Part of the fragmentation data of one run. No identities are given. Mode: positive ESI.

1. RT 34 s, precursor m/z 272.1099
83.011 / 4, 84.019 / 2, 84.045 / 2, 84.081 / 2, 84.961 / 7, 85.029 / 3, 86.097 / 2, 95.010 / 9, 95.086 / 2, 96.019 / 2, 110.060 / 6, 112.014 / 5, 113.021 / 12, 116.072 / 3, 121.065 / 44, 122.069 / 3, 127.040 / 3, 143.021 / 2, 143.033 / 9, 157.049 / 3, 166.125 / 4, 176.941 / 2, 185.042 / 19, 192.105 / 4, 192.914 / 5, 201.037 / 25, 202.046 / 2, 210.113 / 6, 222.116 / 13, 227.106 / 4, 232.928 / 13, 240.127 / 4, 248.905 / 4, 250.940 / 6, 266.915 / 3, 272.110 / 100

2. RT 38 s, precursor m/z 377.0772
85.029 / 4, 98.975 / 12, 112.992 / 3, 116.986 / 6, 125.023 / 10, 131.002 / 5, 140.069 / 5, 152.034 / 7, 158.996 / 25, 173.012 / 12, 177.007 / 13, 180.029 / 11, 189.043 / 7, 191.023 / 5, 198.043 / 4, 201.010 / 3, 219.018 / 15, 231.054 / 5, 237.028 / 14, 291.075 / 57, 292.078 / 7, 309.035 / 3, 309.085 / 100, 310.088 / 15, 333.085 / 9, 351.096 / 12

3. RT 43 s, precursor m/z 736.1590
98.976 / 7, 152.035 / 16, 158.997 / 15, 173.015 / 11, 177.009 / 7, 180.029 / 41, 189.045 / 4, 191.025 / 7, 198.040 / 30, 219.021 / 11, 237.032 / 8, 291.075 / 48, 292.082 / 7, 307.076 / 3, 309.085 / 100, 310.094 / 10, 331.074 / 8, 333.085 / 32, 334.094 / 4, 351.096 / 29, 352.105 / 7, 377.075 / 14, 512.105 / 15, 513.116 / 3, 572.139 / 7

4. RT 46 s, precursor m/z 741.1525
185.042 / 64, 186.049 / 5, 203.052 / 17, 231.048 / 39, 238.005 / 4, 240.018 / 4, 240.039 / 5, 256.013 / 6, 262.024 / 5, 264.035 / 15, 265.042 / 4, 268.012 / 10, 280.017 / 14, 282.046 / 20, 283.052 / 5, 284.048 / 4, 298.028 / 10, 301.044 / 4, 365.075 / 3, 366.082 / 4, 382.005 / 4, 382.075 / 100, 383.078 / 19, 384.056 / 6, 419.030 / 13, 437.041 / 28, 561.066 / 6

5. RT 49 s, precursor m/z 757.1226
84.961 / 12, 98.976 / 10, 198.010 / 15, 225.982 / 13, 226.006 / 35, 234.991 / 14, 238.002 / 22, 240.018 / 32, 244.013 / 23, 247.986 / 21, 253.977 / 14, 254.001 / 11, 256.013 / 52, 258.029 / 24, 262.002 / 20, 265.997 / 52, 268.013 / 26, 274.028 / 11, 277.978 / 13, 280.012 / 100, 281.016 / 14, 284.012 / 11, 296.012 / 12, 298.023 / 62, 322.024 / 21, 338.019 / 16, 350.023 / 10, 359.022 / 14, 371.025 / 12, 399.016 / 14, 401.029 / 21, 414.994 / 10, 417.022 / 14, 457.019 / 44, 475.029 / 21, 577.061 / 18

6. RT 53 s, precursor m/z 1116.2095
84.961 / 12, 198.009 / 11, 226.006 / 25, 238.006 / 16, 240.018 / 39, 244.017 / 16, 247.990 / 19, 254.001 / 11, 256.012 / 35, 258.032 / 17, 262.007 / 14, 265.997 / 50, 268.012 / 25, 274.027 / 7, 280.012 / 100, 281.021 / 12, 281.995 / 7, 284.012 / 13, 298.023 / 63, 322.029 / 18, 338.023 / 10, 350.021 / 11, 359.026 / 13, 371.025 / 7, 377.035 / 12, 389.034 / 7, 401.037 / 23, 417.032 / 18, 419.043 / 12, 457.019 / 42, 458.024 / 8, 475.039 / 16, 517.048 / 7, 577.061 / 64, 578.076 / 12, 757.144 / 7

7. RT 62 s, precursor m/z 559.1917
144.081 / 4, 146.060 / 21, 163.039 / 7, 188.071 / 100, 189.074 / 11, 205.097 / 27, 206.101 / 4

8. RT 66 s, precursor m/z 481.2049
163.039 / 12, 164.044 / 3, 259.123 / 8, 277.102 / 3, 277.129 / 56, 278.132 / 11, 302.124 / 32, 303.125 / 7, 319.115 / 5, 319.151 / 100, 320.154 / 21, 481.204 / 28

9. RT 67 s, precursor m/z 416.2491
89.060 / 11, 103.075 / 27, 133.086 / 10, 140.069 / 6, 147.103 / 6, 163.039 / 24, 209.138 / 100, 210.145 / 13, 377.090 / 6, 416.250 / 23

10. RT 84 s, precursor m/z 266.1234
84.956 / 18, 84.961 / 96, 91.055 / 28, 95.086 / 33, 99.045 / 23, 109.102 / 29, 119.087 / 30, 121.066 / 100, 135.082 / 36, 136.063 / 48, 138.114 / 24, 147.046 / 27, 166.051 / 33, 167.054 / 27, 175.077 / 28, 176.217 / 23, 177.057 / 93, 192.913 / 25, 204.105 / 40, 220.909 / 87, 224.079 / 23, 233.167 / 36, 237.911 / 26, 238.918 / 28, 244.889 / 29, 248.139 / 39

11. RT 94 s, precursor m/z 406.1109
85.029 / 4, 121.029 / 4, 145.029 / 3, 147.046 / 3, 163.027 / 5, 163.041 / 25, 184.978 / 14, 198.054 / 7, 202.989 / 16, 207.141 / 4, 237.010 / 6, 244.058 / 100, 245.065 / 18, 245.140 / 27, 255.017 / 22, 273.027 / 24, 321.032 / 5, 339.045 / 4, 406.111 / 89

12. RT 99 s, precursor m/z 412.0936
85.029 / 3, 98.976 / 3, 120.067 / 6, 136.062 / 35, 162.016 / 66, 162.043 / 29, 163.020 / 5, 163.041 / 4, 176.032 / 28, 185.019 / 4, 185.042 / 100, 186.046 / 9, 203.052 / 5, 219.021 / 8, 222.011 / 3, 237.028 / 8, 240.018 / 12, 251.093 / 3, 264.018 / 31, 265.021 / 4, 281.099 / 24, 282.033 / 17, 306.028 / 15, 324.042 / 4, 324.073 / 6, 348.045 / 4, 366.050 / 23, 367.053 / 5, 384.060 / 7, 412.088 / 11

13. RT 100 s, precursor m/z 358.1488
163.039 / 3, 185.042 / 3, 196.094 / 100, 197.098 / 12, 358.148 / 25

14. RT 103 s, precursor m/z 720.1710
185.042 / 9, 231.015 / 5, 231.051 / 4, 366.037 / 5, 366.080 / 100, 367.083 / 18, 377.085 / 12

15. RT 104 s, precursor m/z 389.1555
85.028 / 3, 136.039 / 13, 145.028 / 5, 149.023 / 8, 154.050 / 100, 155.053 / 6, 161.060 / 9, 163.039 / 6, 164.033 / 4, 177.055 / 13, 193.086 / 5, 199.037 / 7, 211.144 / 10, 215.053 / 7, 229.155 / 10

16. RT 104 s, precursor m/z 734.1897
119.049 / 7, 145.028 / 14, 147.044 / 53, 148.049 / 3, 163.039 / 48, 164.044 / 6, 177.055 / 43, 185.042 / 10, 215.055 / 3, 222.011 / 5, 224.027 / 4, 231.016 / 8, 231.052 / 4, 240.018 / 20, 255.021 / 5, 258.032 / 5, 273.033 / 4, 280.013 / 8, 298.022 / 7, 322.022 / 13, 340.034 / 6, 366.036 / 5, 366.080 / 100, 367.083 / 17, 374.082 / 4, 377.085 / 13, 378.089 / 14, 379.091 / 16, 380.095 / 6, 382.030 / 4, 391.106 / 7, 391.999 / 4, 400.042 / 4, 411.068 / 4, 556.076 / 11, 572.057 / 8

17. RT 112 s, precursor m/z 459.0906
84.082 / 4, 85.029 / 9, 86.097 / 4, 97.029 / 4, 119.050 / 3, 123.118 / 4, 127.040 / 3, 140.069 / 4, 145.030 / 5, 147.044 / 47, 163.039 / 100, 172.931 / 4, 176.997 / 13, 177.056 / 5, 199.116 / 3, 202.025 / 4, 202.109 / 7, 242.997 / 5, 261.004 / 41, 263.130 / 6, 281.142 / 17, 290.041 / 12, 299.020 / 32, 317.036 / 16, 325.097 / 4, 336.197 / 5, 343.012 / 4, 413.815 / 4, 428.076 / 6, 429.080 / 5, 459.090 / 62

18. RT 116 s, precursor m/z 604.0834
147.044 / 18, 158.999 / 6, 177.057 / 9, 219.021 / 17, 222.152 / 8, 228.163 / 9, 237.032 / 18, 252.018 / 29, 270.028 / 49, 272.049 / 6, 276.022 / 8, 279.206 / 22, 288.039 / 13, 294.028 / 100, 295.031 / 14, 297.221 / 8, 308.048 / 10, 312.038 / 53, 313.048 / 8, 324.045 / 10, 336.039 / 45, 337.047 / 8, 338.056 / 7, 350.060 / 8, 354.057 / 10, 378.052 / 11, 380.097 / 20, 396.061 / 53, 397.064 / 13, 409.035 / 7, 414.071 / 20, 442.038 / 8, 484.073 / 14, 530.092 / 6, 586.072 / 31, 587.086 / 9

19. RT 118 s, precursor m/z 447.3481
84.045 / 3, 85.028 / 7, 163.041 / 5, 166.034 / 10, 166.052 / 17, 167.017 / 3, 168.050 / 4, 181.040 / 6, 194.029 / 4, 194.048 / 16, 196.060 / 32, 197.038 / 100, 198.042 / 14, 199.042 / 4, 207.025 / 4, 212.058 / 5, 223.057 / 7, 223.074 / 4, 224.055 / 42, 225.063 / 5, 242.066 / 11, 267.043 / 17, 269.059 / 33, 270.066 / 4, 283.078 / 4, 285.054 / 19, 286.061 / 4, 287.059 / 13, 301.085 / 17, 373.105 / 8, 405.179 / 6

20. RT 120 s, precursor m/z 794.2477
137.047 / 3, 153.054 / 5, 166.050 / 19, 181.037 / 11, 194.045 / 20, 196.060 / 62, 197.064 / 6, 212.055 / 11, 224.055 / 100, 225.059 / 13, 242.066 / 50, 243.069 / 6

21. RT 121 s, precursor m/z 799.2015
185.042 / 86, 186.045 / 7, 191.055 / 14, 203.052 / 18, 209.985 / 3, 231.047 / 48, 232.051 / 4, 246.037 / 3, 266.981 / 3, 396.090 / 14, 397.094 / 3, 409.098 / 3, 426.100 / 100, 427.104 / 21

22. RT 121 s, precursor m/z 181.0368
80.013 / 3, 95.013 / 7, 113.964 / 7, 122.060 / 4, 131.974 / 3, 135.044 / 7, 137.047 / 3, 138.055 / 3, 145.029 / 6, 163.039 / 36, 164.044 / 4, 164.071 / 3, 166.014 / 82, 167.017 / 8, 181.037 / 100

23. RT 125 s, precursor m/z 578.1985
130.065 / 5, 138.055 / 4, 140.071 / 8, 145.076 / 3, 150.055 / 4, 157.076 / 27, 158.080 / 4, 203.082 / 100, 204.085 / 15, 214.071 / 8, 325.118 / 12, 342.145 / 27, 343.148 / 7, 578.198 / 3

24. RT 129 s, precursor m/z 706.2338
96.019 / 3, 97.990 / 3, 113.022 / 5, 125.022 / 4, 157.049 / 4, 158.057 / 5, 169.050 / 6, 170.024 / 3, 185.044 / 6, 186.052 / 5, 349.083 / 30, 349.133 / 24, 350.086 / 5, 350.135 / 4, 380.095 / 60, 381.107 / 6, 452.137 / 3, 497.665 / 4, 543.191 / 7, 706.240 / 100

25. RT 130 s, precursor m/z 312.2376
84.045 / 1, 85.029 / 1, 86.097 / 1, 89.060 / 4, 103.075 / 37, 121.066 / 5, 124.077 / 1, 133.088 / 1, 147.102 / 18, 154.124 / 2, 159.000 / 1, 181.086 / 1, 197.130 / 1, 204.141 / 1, 219.022 / 1, 230.142 / 1, 240.022 / 1, 240.105 / 1, 248.903 / 1, 256.101 / 1, 258.116 / 2, 267.182 / 7, 268.013 / 8, 270.174 / 1, 285.193 / 3, 286.027 / 5, 293.226 / 1, 296.127 / 38, 296.188 / 2, 297.132 / 7, 312.237 / 100

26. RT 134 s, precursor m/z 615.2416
85.029 / 21, 254.142 / 6, 297.092 / 6, 301.123 / 5, 321.037 / 9, 351.048 / 13, 357.116 / 10, 381.058 / 11, 389.134 / 8, 403.042 / 5, 435.070 / 14, 453.021 / 3, 453.079 / 91, 471.026 / 4, 471.090 / 100, 497.115 / 4, 599.148 / 4

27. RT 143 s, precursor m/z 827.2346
83.010 / 4, 95.010 / 12, 96.018 / 14, 97.026 / 14, 113.021 / 18, 114.029 / 7, 125.021 / 12, 127.037 / 11, 128.044 / 13, 141.052 / 14, 156.039 / 5, 157.047 / 17, 158.055 / 10, 166.050 / 5, 168.039 / 5, 169.047 / 28, 185.042 / 35, 186.050 / 12, 209.985 / 5, 218.041 / 5, 224.972 / 8, 230.042 / 13, 231.047 / 32, 238.987 / 4, 246.037 / 28, 256.998 / 5, 260.053 / 9, 266.982 / 19, 277.055 / 6, 379.087 / 40, 380.091 / 9, 409.098 / 100, 410.103 / 31, 411.105 / 5, 440.115 / 26, 441.131 / 5

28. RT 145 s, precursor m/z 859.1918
84.960 / 34, 98.976 / 24, 110.976 / 15, 116.987 / 19, 128.987 / 20, 143.002 / 8, 144.982 / 10, 146.998 / 7, 147.045 / 11, 158.998 / 11, 161.014 / 19, 162.993 / 8, 166.052 / 8, 177.009 / 9, 184.006 / 16, 186.993 / 9, 189.009 / 9, 201.010 / 19, 202.016 / 7, 219.018 / 100, 237.028 / 82, 240.021 / 10, 247.012 / 80, 265.027 / 42, 268.015 / 17, 282.030 / 7, 284.133 / 20, 286.027 / 8, 293.024 / 8, 294.029 / 33, 304.017 / 20, 312.043 / 8, 363.065 / 10, 395.058 / 9, 441.058 / 56, 442.066 / 10

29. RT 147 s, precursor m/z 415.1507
85.029 / 3, 135.044 / 4, 145.029 / 5, 163.039 / 100, 164.042 / 11, 253.141 / 15, 283.059 / 5, 325.092 / 3, 373.184 / 8, 397.198 / 4

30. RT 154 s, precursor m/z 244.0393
121.102 / 4, 167.109 / 4, 179.997 / 24, 198.007 / 100, 199.011 / 8, 216.019 / 15, 221.027 / 5

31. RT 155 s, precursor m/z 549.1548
136.076 / 100, 163.039 / 33, 172.039 / 13, 204.066 / 59, 295.059 / 18, 307.059 / 23, 325.076 / 17, 337.070 / 52, 338.074 / 14, 339.140 / 12, 349.070 / 23, 355.135 / 29, 363.087 / 11, 375.084 / 20, 379.081 / 47, 380.084 / 13, 387.086 / 24, 391.080 / 19, 405.097 / 51, 406.100 / 14, 409.091 / 22, 423.107 / 32, 424.111 / 11, 427.102 / 24, 429.097 / 17, 433.090 / 19, 445.114 / 12, 447.108 / 12, 451.102 / 28, 459.108 / 28, 469.112 / 25, 477.117 / 32, 495.128 / 80, 496.131 / 24, 513.138 / 50, 514.143 / 16

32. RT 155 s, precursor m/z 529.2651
349.199 / 4, 367.209 / 100, 368.212 / 24, 369.223 / 9, 529.263 / 43

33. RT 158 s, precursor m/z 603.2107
109.029 / 3, 140.068 / 16, 145.028 / 21, 177.055 / 100, 178.058 / 15, 185.043 / 5, 244.060 / 5, 265.155 / 16, 275.080 / 3, 276.086 / 3, 280.158 / 7, 287.058 / 3, 327.050 / 37, 328.057 / 4, 427.216 / 3, 440.147 / 4, 441.157 / 10, 441.215 / 17, 539.170 / 5, 571.189 / 53, 572.191 / 19

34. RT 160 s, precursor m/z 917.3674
220.097 / 6, 295.109 / 3, 315.097 / 19, 316.100 / 4, 325.118 / 5, 341.113 / 12, 347.124 / 11, 368.100 / 32, 369.108 / 100, 370.111 / 22, 387.118 / 15, 400.126 / 16, 401.134 / 23, 402.137 / 5, 534.187 / 7, 566.214 / 22, 567.217 / 9, 696.243 / 5, 728.266 / 44, 729.269 / 20, 730.270 / 4

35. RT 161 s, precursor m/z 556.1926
140.068 / 6, 279.081 / 4, 293.096 / 3, 294.103 / 3, 295.107 / 10, 321.088 / 5, 323.107 / 3, 325.125 / 3, 339.097 / 9, 353.120 / 5, 367.092 / 13, 368.098 / 9, 399.069 / 4, 399.119 / 100, 400.122 / 29, 401.133 / 3

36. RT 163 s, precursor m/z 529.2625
85.029 / 4, 87.045 / 4, 97.102 / 5, 109.102 / 4, 127.040 / 4, 140.070 / 3, 171.174 / 6, 177.057 / 4, 229.143 / 6, 349.199 / 7, 367.165 / 4, 367.209 / 100, 368.213 / 24, 369.224 / 10, 529.262 / 49

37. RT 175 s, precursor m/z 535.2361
135.044 / 3, 145.028 / 5, 163.039 / 100, 164.042 / 7, 181.050 / 4, 194.045 / 11, 287.054 / 4, 307.080 / 6, 431.189 / 36, 432.192 / 8

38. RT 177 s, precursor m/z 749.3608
121.066 / 2, 154.840 / 1, 447.358 / 2, 587.304 / 15, 588.317 / 7, 642.480 / 2, 749.357 / 100

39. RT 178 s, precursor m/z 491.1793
177.056 / 1, 329.090 / 2, 329.126 / 37, 330.129 / 10, 331.087 / 2, 491.179 / 100

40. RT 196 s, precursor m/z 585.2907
95.050 / 1, 121.066 / 1, 140.070 / 1, 162.129 / 1, 268.996 / 1, 291.067 / 1, 319.063 / 1, 339.177 / 1, 383.890 / 1, 423.241 / 2, 457.212 / 2, 465.311 / 1, 487.224 / 2, 585.288 / 100

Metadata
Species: Zea mays with Bacillus subtilis
MS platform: Q-Exactive
Preparation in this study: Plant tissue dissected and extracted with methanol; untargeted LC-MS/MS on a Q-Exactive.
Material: corn plant tissue
Treatment: Bacillus subtilis inoculation
Extract: methanol
Title: Corn-Bacillus Interaction V
